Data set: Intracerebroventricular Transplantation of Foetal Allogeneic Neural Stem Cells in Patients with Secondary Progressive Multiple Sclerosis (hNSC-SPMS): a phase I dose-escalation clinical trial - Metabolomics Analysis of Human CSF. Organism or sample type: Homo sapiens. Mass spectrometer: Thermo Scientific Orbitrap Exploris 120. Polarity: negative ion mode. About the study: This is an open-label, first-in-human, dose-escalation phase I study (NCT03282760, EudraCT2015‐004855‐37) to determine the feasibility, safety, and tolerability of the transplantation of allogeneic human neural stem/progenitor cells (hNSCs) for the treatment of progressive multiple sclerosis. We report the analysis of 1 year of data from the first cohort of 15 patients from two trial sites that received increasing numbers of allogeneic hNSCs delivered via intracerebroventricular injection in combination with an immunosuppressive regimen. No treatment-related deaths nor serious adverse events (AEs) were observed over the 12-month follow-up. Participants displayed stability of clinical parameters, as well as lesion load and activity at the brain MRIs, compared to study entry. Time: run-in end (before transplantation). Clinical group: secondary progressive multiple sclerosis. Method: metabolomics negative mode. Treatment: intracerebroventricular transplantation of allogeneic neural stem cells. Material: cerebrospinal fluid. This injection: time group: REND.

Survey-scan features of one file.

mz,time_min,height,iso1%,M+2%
384.7182,0.66,6.2e6,-,-
386.7153,0.66,5.9e6,-,-
446.6710,0.66,5.4e6,-,-
506.6266,0.66,3.2e6,-,-
590.5691,0.66,3.1e6,-,-
388.7123,0.66,3.1e6,-,-
382.7211,0.66,3.0e6,-,-
589.5706,0.66,2.9e6,-,-
591.5676,0.66,2.8e6,-,-
440.6799,0.66,2.7e6,-,-
498.6385,0.66,2.5e6,-,-
448.6681,0.66,2.0e6,-,-
617.5513,0.66,1.9e6,-,-
92.9280,0.66,1.5e8,-,-
94.9251,0.66,9.4e7,-,-
268.8009,0.66,5.5e7,-,-
270.7980,0.66,3.7e7,-,-
266.8039,0.66,3.6e7,-,-
152.8837,0.66,1.7e7,-,-
96.9221,0.66,1.6e7,-,-
150.8867,0.66,1.6e7,-,-
210.8423,0.66,1.5e7,-,-
208.8453,0.66,1.2e7,-,-
272.7951,0.66,1.2e7,-,-
328.7567,0.66,1.1e7,-,-
560.5912,0.66,9.4e6,13,88
212.8394,0.66,7.4e6,-,-
794.4228,0.66,7.1e6,-,-
558.5942,0.66,7.1e6,-,-
618.5499,0.66,5.8e6,62,89
796.4197,0.66,5.8e6,-,-
154.8808,0.66,5.4e6,-,-
792.4258,0.66,4.9e6,-,-
678.5055,0.66,4.7e6,-,-
330.7538,0.66,4.6e6,-,-
564.5853,0.66,4.4e6,-,-
798.4169,0.66,3.8e6,-,-
676.5085,0.66,3.6e6,-,-
649.5262,0.66,3.5e6,-,-
622.5440,0.66,3.1e6,-,-
616.5528,0.66,2.5e6,-,-
680.5025,0.66,2.4e6,-,-
556.5971,0.66,2.0e6,-,-
274.7921,0.66,2.0e6,-,-
284.7749,0.66,1.7e6,-,-
262.9003,0.66,1.6e6,-,-
566.5823,0.66,1.5e6,-,-
146.9831,0.67,1.8e7,-,-
292.8455,0.67,1.1e7,-,-
290.8484,0.67,9.5e6,-,-
201.0381,0.67,6.2e6,-,-
148.9801,0.67,5.4e6,-,-
234.8868,0.67,4.1e6,-,-
232.8897,0.67,3.6e6,-,-
89.0244,0.67,4.9e7,4,1
116.9725,0.67,4.0e7,2,36
171.0275,0.67,1.8e7,-,-
269.0878,0.67,1.3e7,10,-
102.9568,0.67,5.9e6,-,-
198.9755,0.67,3.2e6,-,-
203.0205,0.67,3.2e6,-,-
253.0306,0.67,2.9e6,-,-
157.0119,0.67,2.0e6,-,-
104.9539,0.67,1.5e6,-,-
128.0353,0.67,1.5e6,-,-
215.0328,0.68,8.4e7,7,33
280.9786,0.68,9.2e6,-,-
87.0088,0.68,7.0e6,-,-
444.9848,0.68,6.9e6,-,-
364.9788,0.68,4.0e6,-,-
526.9880,0.68,3.9e6,-,-
608.9911,0.68,2.4e6,-,-
446.9818,0.68,2.3e6,-,-
181.0095,0.68,2.1e6,-,-
430.9691,0.68,1.8e6,-,-
217.0484,0.68,1.6e6,-,-
169.0118,0.68,1.5e6,-,-
141.0169,0.68,1.1e8,4,-
179.0561,0.68,5.0e7,6,1
305.0231,0.68,2.7e7,9,2
387.0261,0.68,2.2e7,11,2
103.0401,0.68,1.8e7,-,-
223.0200,0.68,1.6e7,6,-
127.0013,0.68,1.6e7,2,-
469.0293,0.68,1.2e7,12,4
181.0718,0.68,9.3e6,6,-
119.0350,0.68,8.5e6,5,-
113.0244,0.68,8.0e6,6,-
101.0244,0.68,7.8e6,4,-
185.0431,0.68,7.3e6,-,-
161.0456,0.68,6.7e6,6,-
551.0324,0.68,6.7e6,15,-
145.0619,0.68,6.6e6,7,-
283.1035,0.68,6.2e6,-,-
167.0211,0.68,5.9e6,-,-
239.0772,0.68,5.5e6,8,-
291.0075,0.68,5.2e6,-,-
373.0104,0.68,4.9e6,12,-
227.0649,0.68,3.5e6,-,-
455.0137,0.68,3.4e6,16,-
225.0616,0.68,3.1e6,-,-
321.0804,0.68,3.1e6,-,-
633.0355,0.68,2.9e6,-,-
209.0043,0.68,2.6e6,-,-
537.0167,0.68,2.0e6,-,-
261.0592,0.68,1.6e6,-,-
325.1253,0.68,1.5e6,-,-
71.0139,0.69,9.2e6,3,-
143.0350,0.69,4.2e6,-,-
151.0612,0.69,3.8e6,-,-
359.1195,0.69,3.2e6,-,-
131.0350,0.69,2.2e6,-,-
149.0456,0.69,2.1e6,-,-
212.0653,0.69,2.0e6,-,-
197.0316,0.69,3.1e6,-,-
223.0823,0.70,2.9e7,9,-
115.0401,0.70,8.8e6,-,-
163.0612,0.70,8.1e6,7,-
116.0717,0.70,6.5e6,-,-
180.0666,0.70,4.4e6,-,-
129.0557,0.70,3.7e6,-,-
209.0667,0.70,3.7e6,9,-
199.0379,0.70,2.7e6,-,-
173.0092,0.70,9.9e6,7,-
99.0087,0.70,7.0e6,-,-
129.0194,0.70,5.9e6,-,-
130.0874,0.70,5.9e6,-,-
112.0517,0.70,5.2e6,-,-
243.0623,0.70,5.1e6,-,-
205.0354,0.70,4.6e6,-,-
198.0748,0.70,4.4e6,-,-
212.0904,0.70,4.4e6,-,-
112.9881,0.70,4.0e6,-,-
111.0088,0.70,2.9e6,-,-
233.0303,0.70,2.1e6,-,-
142.9986,0.70,2.1e6,-,-
226.9964,0.70,1.8e6,-,-
85.0295,0.70,1.7e6,-,-
145.0143,0.70,1.6e6,-,-
255.0123,0.70,1.5e6,-,-
331.0001,0.71,2.6e6,-,-
413.0030,0.71,1.6e6,-,-
396.9717,0.71,1.6e6,-,-
164.0717,0.71,1.5e6,-,-
385.0081,0.71,1.7e6,-,-
509.0218,0.72,2.8e6,17,-
99.0064,0.72,1.7e7,3,-
181.0095,0.72,1.4e7,5,-
345.0155,0.72,1.2e7,-,-
113.0221,0.72,5.5e6,-,-
303.0051,0.72,2.2e6,7,-
328.9844,0.74,6.2e6,8,-
286.9738,0.74,3.0e6,6,-
263.0125,0.74,9.2e6,-,-
246.9812,0.74,9.1e6,-,-
368.9768,0.74,3.9e6,10,-
450.9800,0.74,3.7e6,13,-
532.9830,0.74,3.4e6,-,-
516.9517,0.74,2.3e6,14,-
638.9472,0.74,1.6e6,-,-
704.9191,0.74,1.5e6,-,-
410.9874,0.77,8.1e6,-,-
427.0187,0.77,7.3e6,-,-
492.9905,0.77,5.1e6,13,-
598.9549,0.77,2.8e6,-,-
614.9860,0.77,2.2e6,-,-
574.9936,0.78,4.1e6,-,-
680.9579,0.79,2.3e6,19,-
656.9968,0.79,1.5e6,-,-
639.9565,0.79,1.5e6,-,-
204.9706,0.84,3.7e6,4,1
270.9424,0.84,1.6e6,5,-
180.0666,0.89,1.8e6,9,-
130.0874,0.90,3.7e6,6,-
201.0255,1.32,8.1e6,12,15
170.1187,1.76,1.9e6,9,-
203.0825,1.77,7.3e6,12,-
217.0030,1.77,3.0e6,-,-
234.9758,1.77,1.8e6,6,41
212.0023,1.77,1.5e6,8,-
235.9737,1.78,2.3e6,6,2
179.0575,1.79,1.8e6,8,-
187.0072,1.79,8.8e6,9,-
167.0202,1.80,2.2e6,4,7
248.0800,1.82,5.0e6,26,-
171.1027,1.82,2.1e6,10,-
187.1340,1.83,2.1e6,12,-
161.0459,1.83,4.2e6,5,6
179.0565,1.83,3.5e6,6,7
367.1584,1.83,2.5e6,19,-
227.0413,1.84,7.1e6,-,-
437.0548,1.84,3.0e6,19,-
213.0256,1.84,2.0e6,-,-
167.0201,1.84,1.5e6,-,-
299.0445,1.86,2.0e6,6,10
285.0831,1.87,4.8e6,7,7
277.0514,1.87,1.6e6,-,-
239.0776,1.87,2.7e7,7,7
299.0988,1.87,9.4e6,8,7
275.0543,1.87,4.2e6,-,-
